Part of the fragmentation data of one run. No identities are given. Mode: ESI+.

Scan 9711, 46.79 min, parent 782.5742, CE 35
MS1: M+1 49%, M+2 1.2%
Mass = 342.966,443.271,502.431,520.284,619.663,641.569,653.152,764.221
Relative = 2,11,100,34,5,12,3,8

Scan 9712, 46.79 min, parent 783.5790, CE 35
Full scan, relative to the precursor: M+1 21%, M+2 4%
Mass = 366.857,502.414,503.436,520.465,521.282,599.649,600.712,608.888,708.429,723.488
Relative = 3,100,60,62,17,12,7,5,11,5

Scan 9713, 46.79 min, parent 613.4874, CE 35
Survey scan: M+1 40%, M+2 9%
Mass = 297.192,317.321,335.370,337.213,448.192,451.354,475.434,477.358,489.324,503.415,517.537,521.422,529.447,539.482,543.513,557.451,577.477,595.449
Relative = 5,5,9,8,5,5,7,5,12,21,8,43,7,22,7,12,11,100

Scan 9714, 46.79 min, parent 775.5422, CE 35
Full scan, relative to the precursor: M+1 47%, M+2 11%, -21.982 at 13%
Mass = 405.231,479.382,521.370,553.742,591.620,610.227,611.535,613.513,625.365,637.269,655.615,679.526,697.134,720.931,721.533,739.434,756.847,757.484
Relative = 4,3,2,4,2,2,8,100,6,3,7,3,5,3,16,17,5,29

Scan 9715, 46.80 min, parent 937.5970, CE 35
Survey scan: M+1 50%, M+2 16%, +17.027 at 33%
Mass = 301.252,347.147,405.136,480.937,497.262,519.252,523.556,537.408,541.201,569.259,611.093,613.676,659.464,660.434,681.373,682.349,775.577,856.384
Relative = 2,3,2,2,4,5,1,2,2,2,2,2,40,5,100,11,16,9

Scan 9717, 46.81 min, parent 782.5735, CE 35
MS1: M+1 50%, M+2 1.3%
Mass = 501.931,502.563,508.844,520.439,599.563,663.285,751.397,755.573
Relative = 25,100,3,67,37,4,7,5

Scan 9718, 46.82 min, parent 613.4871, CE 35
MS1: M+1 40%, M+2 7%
Mass = 317.367,335.336,337.415,383.225,475.405,489.325,501.522,503.429,517.403,521.552,529.496,531.525,539.455,543.491,557.387,559.354,577.630,595.455
Relative = 5,10,13,6,6,12,6,29,6,47,10,5,22,9,8,5,8,100

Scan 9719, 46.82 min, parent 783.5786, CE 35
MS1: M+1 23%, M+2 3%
Mass = 329.135,345.140,446.134,502.513,503.556,519.655,520.441,521.362,599.518,600.599,608.336,642.619,693.092,745.325
Relative = 6,2,9,100,13,17,42,28,15,13,26,8,2,4

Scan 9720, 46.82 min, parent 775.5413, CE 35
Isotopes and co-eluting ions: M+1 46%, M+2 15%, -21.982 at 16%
Mass = 461.336,531.447,569.482,595.561,611.528,613.568,637.434,645.313,679.679,691.609,692.997,697.373,703.514,721.506,739.479,743.153,756.956,757.589
Relative = 4,5,3,3,4,100,5,3,4,3,3,3,7,13,10,3,9,24

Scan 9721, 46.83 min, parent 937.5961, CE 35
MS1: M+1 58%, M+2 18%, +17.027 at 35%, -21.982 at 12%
Mass = 301.266,313.377,335.166,375.322,405.137,425.269,497.286,519.381,659.400,660.280,681.393,682.345,772.285,775.562,776.483,801.048,851.358,856.327
Relative = 2,1,3,1,3,1,4,5,41,3,100,7,1,12,1,1,2,6

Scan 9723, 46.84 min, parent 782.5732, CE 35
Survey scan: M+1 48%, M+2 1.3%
Mass = 370.079,385.397,411.054,502.472,520.290,599.295,601.537,610.617,641.512
Relative = 4,8,12,100,78,29,11,11,11

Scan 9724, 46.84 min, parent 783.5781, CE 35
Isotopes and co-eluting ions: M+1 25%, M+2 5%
Mass = 346.183,443.320,477.984,488.434,502.361,503.378,520.431,521.457,599.402,600.768
Relative = 14,6,16,13,100,9,77,15,6,3

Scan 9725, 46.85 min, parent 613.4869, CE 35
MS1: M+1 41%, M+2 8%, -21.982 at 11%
Mass = 333.342,337.365,339.355,383.415,475.349,489.397,501.525,503.333,515.370,517.494,521.492,529.453,539.508,543.374,557.396,559.462,577.489,595.407
Relative = 8,15,5,5,5,12,5,25,5,5,48,9,24,10,7,5,7,100

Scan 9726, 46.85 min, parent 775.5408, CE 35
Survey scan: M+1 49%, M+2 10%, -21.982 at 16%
Mass = 405.217,479.257,487.241,497.360,611.633,613.599,637.446,641.684,655.400,661.494,667.579,679.261,697.448,703.474,721.465,738.955,739.598,757.410
Relative = 5,4,5,5,7,100,3,3,8,5,4,6,6,5,23,3,22,48

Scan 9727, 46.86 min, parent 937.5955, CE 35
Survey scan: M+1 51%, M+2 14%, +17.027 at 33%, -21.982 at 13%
Mass = 301.249,347.226,405.301,461.354,469.404,497.341,498.336,519.240,520.309,537.228,659.391,660.332,681.328,682.414,775.506,776.165,856.524,919.386
Relative = 3,2,6,1,3,6,3,10,1,2,43,5,100,10,14,2,3,3

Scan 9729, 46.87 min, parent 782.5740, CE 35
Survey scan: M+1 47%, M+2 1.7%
Mass = 266.903,443.063,446.452,502.355,520.206,599.510
Relative = 10,8,8,98,100,41

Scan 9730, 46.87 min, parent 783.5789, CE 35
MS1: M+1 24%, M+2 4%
Mass = 332.277,446.103,488.117,502.359,503.324,504.066,520.220,521.325,574.756,599.396,600.434,611.569,679.232,684.685,742.930,765.418
Relative = 6,4,10,100,5,4,97,6,6,22,10,9,5,7,17,5

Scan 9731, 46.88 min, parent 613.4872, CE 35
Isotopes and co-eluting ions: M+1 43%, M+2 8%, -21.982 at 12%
Mass = 213.230,259.305,261.260,333.285,335.299,337.237,475.433,489.419,503.478,515.485,517.463,521.430,529.404,539.440,543.495,557.431,577.540,595.461
Relative = 5,6,6,6,12,11,5,9,27,5,6,43,9,27,9,9,7,100

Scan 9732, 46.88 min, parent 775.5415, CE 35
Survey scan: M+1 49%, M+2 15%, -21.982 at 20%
Mass = 351.423,405.382,443.380,461.266,519.493,595.470,611.658,613.591,629.545,637.337,661.126,697.431,701.982,703.380,721.465,739.448,757.289,758.729
Relative = 2,5,4,2,3,5,3,100,5,4,3,7,6,9,15,13,39,2

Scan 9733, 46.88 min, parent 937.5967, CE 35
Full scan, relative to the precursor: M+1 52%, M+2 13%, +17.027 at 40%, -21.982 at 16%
Mass = 301.280,405.241,461.294,479.190,480.530,497.371,519.286,543.389,659.363,660.421,681.376,682.462,775.300,776.592,856.500
Relative = 3,6,1,2,1,4,8,1,39,4,100,8,9,3,5

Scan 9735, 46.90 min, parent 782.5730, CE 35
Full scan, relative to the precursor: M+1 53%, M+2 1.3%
Mass = 476.991,491.181,502.339,520.299,641.682,644.570
Relative = 4,1,100,37,3,10

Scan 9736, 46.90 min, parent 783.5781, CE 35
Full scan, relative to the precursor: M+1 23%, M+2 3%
Mass = 406.218,446.388,488.152,502.425,503.564,520.299,521.543,563.952,600.832,670.947,739.385,751.938,765.490
Relative = 3,7,8,100,11,97,26,4,13,2,2,12,3

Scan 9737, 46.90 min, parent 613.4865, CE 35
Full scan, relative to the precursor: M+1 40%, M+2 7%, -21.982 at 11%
Mass = 333.378,335.393,337.304,359.320,448.265,475.462,489.318,503.359,515.502,517.408,521.474,529.520,531.470,539.522,543.449,557.411,577.549,595.441
Relative = 8,13,11,6,7,7,14,27,6,8,54,7,6,26,9,6,8,100

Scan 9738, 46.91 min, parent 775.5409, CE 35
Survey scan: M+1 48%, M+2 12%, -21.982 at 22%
Mass = 389.269,405.385,489.277,497.148,517.435,595.537,611.515,613.560,645.250,655.516,697.402,701.956,703.753,721.586,739.470,743.189,756.556,757.267
Relative = 4,8,3,4,3,5,10,100,5,5,8,6,6,13,19,3,7,35

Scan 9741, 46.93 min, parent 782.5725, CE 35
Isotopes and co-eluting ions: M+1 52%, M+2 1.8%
Mass = 371.913,502.346,503.317,520.373,559.843,641.390,667.375,740.674
Relative = 5,100,3,47,11,7,14,3

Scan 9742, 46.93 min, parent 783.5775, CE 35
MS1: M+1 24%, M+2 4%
Mass = 249.249,331.124,488.373,502.365,503.378,520.371,521.500,564.490,573.372,599.504,629.206,648.730,746.430,765.831
Relative = 1,2,4,100,5,65,12,3,6,6,2,2,6,4

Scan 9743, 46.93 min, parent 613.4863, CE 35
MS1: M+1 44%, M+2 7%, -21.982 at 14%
Mass = 241.306,333.375,335.348,337.347,383.383,475.359,489.476,491.373,503.450,517.463,521.504,529.510,531.397,539.513,543.381,557.498,559.558,595.444
Relative = 5,7,9,12,6,5,12,5,20,5,43,7,5,23,9,8,6,100

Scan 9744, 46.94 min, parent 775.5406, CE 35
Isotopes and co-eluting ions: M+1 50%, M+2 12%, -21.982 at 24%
Mass = 399.110,405.144,461.457,479.199,595.463,603.377,611.490,613.467,637.399,645.360,679.547,697.430,703.341,721.325,739.460,753.628,756.884,757.533
Relative = 3,3,3,2,3,2,6,100,4,2,3,4,6,13,15,3,6,24

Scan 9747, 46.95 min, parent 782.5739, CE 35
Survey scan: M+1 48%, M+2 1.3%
Mass = 435.183,445.521,502.473,520.351,597.597,599.717,640.586,751.299,760.057
Relative = 10,2,87,100,4,45,15,24,18

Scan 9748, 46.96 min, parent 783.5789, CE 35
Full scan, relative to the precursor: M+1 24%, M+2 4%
Mass = 240.239,320.266,406.989,488.173,502.385,503.370,520.384,521.523,599.482,600.661,641.402,737.147,746.367
Relative = 6,7,9,8,70,25,100,11,13,3,3,9,14

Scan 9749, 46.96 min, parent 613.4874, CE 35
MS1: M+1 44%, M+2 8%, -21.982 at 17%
Mass = 261.288,333.370,335.389,337.412,369.328,448.450,461.449,489.509,501.466,503.435,505.514,521.401,529.396,539.476,543.484,557.573,577.453,595.443
Relative = 5,8,9,9,5,6,6,11,5,22,4,42,5,28,13,7,7,100

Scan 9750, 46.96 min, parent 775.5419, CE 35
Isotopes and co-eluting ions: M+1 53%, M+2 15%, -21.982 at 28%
Mass = 335.389,593.342,595.331,611.071,611.751,613.501,625.564,627.455,637.484,647.458,679.445,685.637,697.418,701.921,721.468,739.441,753.561,757.258
Relative = 3,3,3,4,3,100,3,3,4,3,3,3,10,5,3,25,3,33

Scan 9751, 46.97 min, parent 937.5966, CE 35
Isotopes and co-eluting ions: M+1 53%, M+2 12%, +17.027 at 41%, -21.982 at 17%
Mass = 347.180,405.291,480.430,497.322,519.310,537.568,585.424,659.333,660.452,681.361,682.437,775.538,855.811,856.452,918.506,919.370
Relative = 1,2,2,3,12,1,1,36,4,100,10,9,1,2,1,1

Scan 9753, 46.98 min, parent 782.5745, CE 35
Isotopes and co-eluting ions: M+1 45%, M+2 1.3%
Mass = 270.905,446.091,502.290,520.235,522.172,653.633,667.704
Relative = 6,3,100,46,4,10,2

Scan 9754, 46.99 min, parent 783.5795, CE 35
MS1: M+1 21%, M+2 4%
Mass = 298.213,502.409,503.335,513.179,520.399,521.363,599.303,635.551,642.737,705.419
Relative = 2,100,24,3,46,3,7,3,2,2

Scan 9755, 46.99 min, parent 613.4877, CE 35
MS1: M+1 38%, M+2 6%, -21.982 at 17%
Mass = 241.305,335.222,337.365,387.311,487.377,489.509,503.383,511.392,515.606,521.533,529.502,531.354,539.550,543.438,557.500,559.679,577.371,595.521
Relative = 5,13,9,5,6,10,22,5,6,43,6,4,24,6,9,4,5,100

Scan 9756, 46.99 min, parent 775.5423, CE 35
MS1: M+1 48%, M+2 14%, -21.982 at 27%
Mass = 405.456,447.461,543.271,559.569,569.503,595.511,611.520,613.477,645.360,679.706,687.859,697.112,701.556,703.529,721.506,739.479,757.341,758.701
Relative = 4,5,4,5,3,4,3,100,6,5,3,4,5,10,13,14,41,4

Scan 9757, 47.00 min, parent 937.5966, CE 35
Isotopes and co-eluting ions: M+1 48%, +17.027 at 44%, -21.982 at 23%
Mass = 335.385,347.322,365.229,405.221,477.383,497.387,519.152,520.406,537.270,659.360,660.418,681.303,681.913,682.524,775.580,776.773,856.416,919.268
Relative = 1,1,2,3,1,5,5,2,1,39,4,100,1,8,10,2,2,1

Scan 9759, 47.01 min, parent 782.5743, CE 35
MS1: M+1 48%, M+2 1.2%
Mass = 502.455,520.555,522.521,529.662,584.497,599.475,739.477,750.787
Relative = 100,24,17,41,15,16,19,11

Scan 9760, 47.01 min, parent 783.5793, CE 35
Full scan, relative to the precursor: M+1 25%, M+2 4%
Mass = 443.165,502.354,503.361,520.324,521.393,599.738,765.403
Relative = 4,100,29,27,12,6,4

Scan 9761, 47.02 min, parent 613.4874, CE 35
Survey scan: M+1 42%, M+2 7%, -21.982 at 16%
Mass = 333.386,335.357,337.326,369.292,448.278,475.356,489.454,503.425,515.322,517.463,521.470,529.570,531.424,539.588,543.478,557.507,577.459,595.485
Relative = 6,9,12,6,5,8,10,23,6,7,44,7,5,29,10,10,7,100

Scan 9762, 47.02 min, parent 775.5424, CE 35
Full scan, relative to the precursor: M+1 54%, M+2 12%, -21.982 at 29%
Mass = 357.714,377.254,387.216,405.155,461.353,497.186,595.195,611.652,613.506,625.595,637.456,645.397,679.111,685.686,703.454,721.432,739.327,757.412
Relative = 3,3,4,3,3,6,3,4,100,4,4,4,3,5,8,6,18,32

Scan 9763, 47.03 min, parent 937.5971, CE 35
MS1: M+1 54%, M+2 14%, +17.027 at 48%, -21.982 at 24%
Mass = 347.232,405.274,407.209,497.431,519.403,659.349,660.410,681.372,682.290,775.416,776.531,909.312,918.931
Relative = 1,2,1,3,7,40,6,100,13,13,2,2,2

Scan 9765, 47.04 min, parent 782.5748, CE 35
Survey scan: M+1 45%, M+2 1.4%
Mass = 299.121,502.410,520.310,602.678,641.199,669.860
Relative = 9,100,86,10,3,18

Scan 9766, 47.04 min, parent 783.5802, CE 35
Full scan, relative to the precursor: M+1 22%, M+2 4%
Mass = 443.507,502.429,503.492,520.480,521.448,600.118,639.244,642.836
Relative = 3,59,16,100,8,7,4,4

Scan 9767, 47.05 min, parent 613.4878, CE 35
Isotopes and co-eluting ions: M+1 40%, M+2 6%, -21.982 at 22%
Mass = 335.378,337.360,341.349,448.362,475.434,489.347,501.407,503.364,517.361,521.454,529.417,531.476,539.569,543.442,557.412,559.488,577.501,595.414
Relative = 10,11,5,7,6,8,5,26,6,41,8,5,29,9,9,6,9,100

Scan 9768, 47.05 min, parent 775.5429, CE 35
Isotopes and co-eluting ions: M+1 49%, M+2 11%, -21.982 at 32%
Mass = 405.156,461.274,503.654,511.192,560.198,611.587,612.953,613.583,634.738,655.247,686.343,691.326,697.307,701.487,703.751,721.353,739.515,757.140
Relative = 6,5,3,4,5,4,11,100,4,4,5,4,5,5,5,19,15,42

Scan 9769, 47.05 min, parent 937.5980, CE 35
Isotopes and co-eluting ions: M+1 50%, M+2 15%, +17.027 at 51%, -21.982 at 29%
Mass = 347.091,405.292,497.327,519.324,659.362,660.481,681.363,682.394,775.537,909.625
Relative = 2,2,8,9,45,4,100,13,13,1

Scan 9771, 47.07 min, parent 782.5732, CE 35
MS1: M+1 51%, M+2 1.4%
Mass = 354.973,443.223,462.129,471.466,475.137,502.425,520.235,599.149,600.262,613.539,764.400
Relative = 4,4,2,1,4,100,32,8,6,4,6

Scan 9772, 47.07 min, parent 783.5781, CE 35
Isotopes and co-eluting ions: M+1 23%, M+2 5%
Mass = 477.863,501.766,502.442,503.433,520.251,521.314,600.648,630.588,641.430,703.791,723.195,765.513
Relative = 14,2,100,7,69,10,6,16,5,6,5,10

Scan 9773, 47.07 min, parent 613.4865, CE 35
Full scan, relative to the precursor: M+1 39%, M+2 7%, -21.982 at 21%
Mass = 241.189,317.339,333.314,335.296,337.319,448.224,475.240,489.317,503.433,515.381,517.416,521.454,529.413,539.470,543.497,557.435,577.533,595.432
Relative = 5,6,7,9,10,5,5,14,26,5,5,41,6,23,8,6,7,100

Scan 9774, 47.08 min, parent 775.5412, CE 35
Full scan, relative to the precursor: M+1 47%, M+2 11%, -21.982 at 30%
Mass = 387.458,405.190,497.327,502.415,505.751,595.456,611.317,613.473,620.232,637.381,655.280,686.306,697.380,701.730,703.286,721.609,739.451,757.262
Relative = 5,10,4,5,4,5,3,100,3,7,5,3,5,4,5,15,21,31

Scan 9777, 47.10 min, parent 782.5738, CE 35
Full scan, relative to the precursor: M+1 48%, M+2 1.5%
Mass = 475.355,502.447,506.865,520.483,521.374,599.718,766.225
Relative = 8,100,13,86,16,3,8

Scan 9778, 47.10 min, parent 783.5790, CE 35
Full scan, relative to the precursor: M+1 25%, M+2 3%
Mass = 443.068,446.158,502.346,503.403,519.901,520.517,521.964,531.935,571.224,599.414,600.436,747.479,766.339
Relative = 5,7,100,27,6,38,3,5,5,3,4,10,11

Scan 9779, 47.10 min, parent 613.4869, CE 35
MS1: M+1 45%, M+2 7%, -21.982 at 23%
Mass = 333.349,335.377,337.350,448.139,461.432,475.459,489.370,503.324,515.448,517.490,521.502,529.490,539.451,543.459,557.461,577.367,594.976,595.577
Relative = 6,12,14,8,6,9,12,26,8,11,54,8,32,6,8,8,6,100

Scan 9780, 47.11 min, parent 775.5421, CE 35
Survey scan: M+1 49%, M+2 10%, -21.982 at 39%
Mass = 345.198,515.578,595.606,611.429,613.563,621.369,636.292,667.505,679.723,697.397,701.799,703.588,718.174,721.370,739.511,752.944,756.415,757.422
Relative = 4,3,3,7,100,3,5,4,4,7,4,5,3,20,18,3,4,38

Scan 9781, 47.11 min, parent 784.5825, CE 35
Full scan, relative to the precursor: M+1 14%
Mass = 320.361,332.321,333.333,387.310,430.405,485.437,495.800,502.473,503.476,519.626,520.976,522.167,529.248,625.681,643.523,740.378,748.439,766.531
Relative = 13,7,8,41,6,8,21,18,19,7,35,23,10,7,100,8,8,8

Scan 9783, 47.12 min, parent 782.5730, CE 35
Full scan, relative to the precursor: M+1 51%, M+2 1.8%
Mass = 271.323,502.517,520.253,520.856,599.270,606.471,641.253,665.667,668.192,736.328
Relative = 4,100,96,4,11,10,13,10,13,3

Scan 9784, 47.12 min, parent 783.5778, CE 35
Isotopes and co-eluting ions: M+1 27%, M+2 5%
Mass = 385.217,411.293,442.916,498.473,502.337,503.539,520.453,521.415,574.667,599.347,600.337,740.459
Relative = 5,4,1,12,100,27,60,26,4,8,8,5

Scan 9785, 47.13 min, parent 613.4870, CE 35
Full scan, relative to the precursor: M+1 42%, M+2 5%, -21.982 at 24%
Mass = 227.190,261.143,317.342,333.270,335.231,337.223,448.286,489.387,491.420,503.451,517.382,521.416,529.375,539.475,543.459,557.480,577.516,595.447
Relative = 4,5,5,7,11,8,11,10,5,14,9,42,8,27,8,6,9,100

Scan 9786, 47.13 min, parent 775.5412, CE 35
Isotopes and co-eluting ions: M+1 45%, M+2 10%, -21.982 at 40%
Mass = 271.067,485.786,486.690,505.699,519.377,549.555,571.335,595.582,611.384,613.436,661.810,686.093,697.187,701.980,721.483,739.468,753.144,757.282
Relative = 4,4,4,3,3,3,6,9,14,100,3,3,4,13,10,19,5,38

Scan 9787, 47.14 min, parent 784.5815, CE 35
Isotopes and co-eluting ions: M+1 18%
Mass = 265.103,370.427,429.299,488.999,495.918,502.412,503.418,504.442,521.501,522.365,597.609,601.249,609.376,643.344,645.305,659.679,672.436,766.848
Relative = 17,10,9,10,32,26,36,36,23,10,15,12,17,100,11,23,13,19

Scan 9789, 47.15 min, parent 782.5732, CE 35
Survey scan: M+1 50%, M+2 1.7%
Mass = 454.052,502.369,520.225,584.256,722.245
Relative = 4,100,83,10,6

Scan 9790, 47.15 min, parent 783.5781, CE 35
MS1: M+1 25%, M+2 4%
Mass = 329.294,404.315,441.290,443.487,446.142,502.463,503.296,520.219,521.534,708.248,723.452
Relative = 17,20,18,10,7,100,10,95,26,9,9

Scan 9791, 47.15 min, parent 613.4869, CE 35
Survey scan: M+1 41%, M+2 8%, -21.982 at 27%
Mass = 319.236,333.373,335.305,337.335,383.335,448.359,475.432,489.497,503.472,517.510,521.391,529.418,539.504,543.402,557.547,559.523,577.587,595.409
Relative = 5,7,12,10,6,7,7,7,19,7,43,6,32,8,9,5,6,100

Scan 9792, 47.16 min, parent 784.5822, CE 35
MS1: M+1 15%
Mass = 319.272,387.169,478.525,486.966,488.281,491.222,495.986,502.213,503.398,504.172,521.348,522.522,575.422,643.331,644.268,668.455,741.487,766.503
Relative = 7,9,8,10,12,6,30,6,18,13,5,11,13,100,6,5,3,21

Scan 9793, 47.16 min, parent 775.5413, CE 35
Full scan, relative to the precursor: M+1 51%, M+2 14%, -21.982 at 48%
Mass = 243.294,268.244,335.295,461.190,481.013,497.268,543.499,595.324,613.543,631.536,687.977,697.291,701.993,703.291,721.496,739.427,756.189,757.414
Relative = 4,5,6,4,4,10,5,11,100,4,6,6,7,8,12,18,4,55

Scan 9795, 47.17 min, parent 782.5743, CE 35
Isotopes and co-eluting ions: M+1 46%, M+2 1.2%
Mass = 450.174,477.183,502.419,520.160,599.291
Relative = 13,5,100,16,3

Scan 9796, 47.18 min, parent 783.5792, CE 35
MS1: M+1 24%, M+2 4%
Mass = 502.478,503.492,520.247,521.507,599.791,647.413,655.546,755.385
Relative = 100,79,36,27,10,3,6,2

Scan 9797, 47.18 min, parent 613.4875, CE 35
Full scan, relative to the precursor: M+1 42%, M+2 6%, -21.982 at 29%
Mass = 333.399,335.363,337.291,369.302,411.284,448.252,489.377,503.446,517.358,521.464,529.528,539.429,543.430,557.490,559.557,577.558,594.853,595.461
Relative = 6,15,12,6,7,12,9,25,8,49,8,24,7,10,6,6,7,100

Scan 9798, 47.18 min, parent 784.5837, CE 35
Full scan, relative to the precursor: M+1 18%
Mass = 287.339,289.361,349.231,354.323,387.330,431.469,496.300,502.350,503.455,504.471,507.404,520.100,521.569,522.501,534.477,625.809,643.568,766.295
Relative = 5,7,24,21,4,4,12,14,54,17,10,9,18,19,3,14,100,10

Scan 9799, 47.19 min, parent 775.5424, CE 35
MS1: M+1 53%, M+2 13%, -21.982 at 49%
Mass = 405.045,423.351,436.384,558.743,571.577,595.542,613.608,615.036,631.316,635.961,645.401,679.391,691.335,697.398,701.055,702.060,739.384,757.394
Relative = 6,5,5,6,8,8,100,7,5,8,7,6,6,6,8,5,22,46

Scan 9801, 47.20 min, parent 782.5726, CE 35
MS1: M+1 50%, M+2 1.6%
Mass = 357.169,363.210,443.143,477.153,502.364,520.459,560.031,599.534,640.988,730.500
Relative = 7,5,11,5,96,100,11,18,2,7

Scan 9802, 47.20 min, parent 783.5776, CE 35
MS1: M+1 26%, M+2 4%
Mass = 263.245,399.201,488.508,502.442,503.301,520.342,521.454,544.689,560.807,599.421,600.382
Relative = 2,6,2,100,29,79,27,2,13,12,7

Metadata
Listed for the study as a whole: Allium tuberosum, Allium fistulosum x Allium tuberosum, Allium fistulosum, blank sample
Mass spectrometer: LTQ-FT (Thermo Fisher Scientific)
Sample: organism: Allium fistulosum x Allium tuberosum; tissue: leaf; cultivar: Nakamidori
Study: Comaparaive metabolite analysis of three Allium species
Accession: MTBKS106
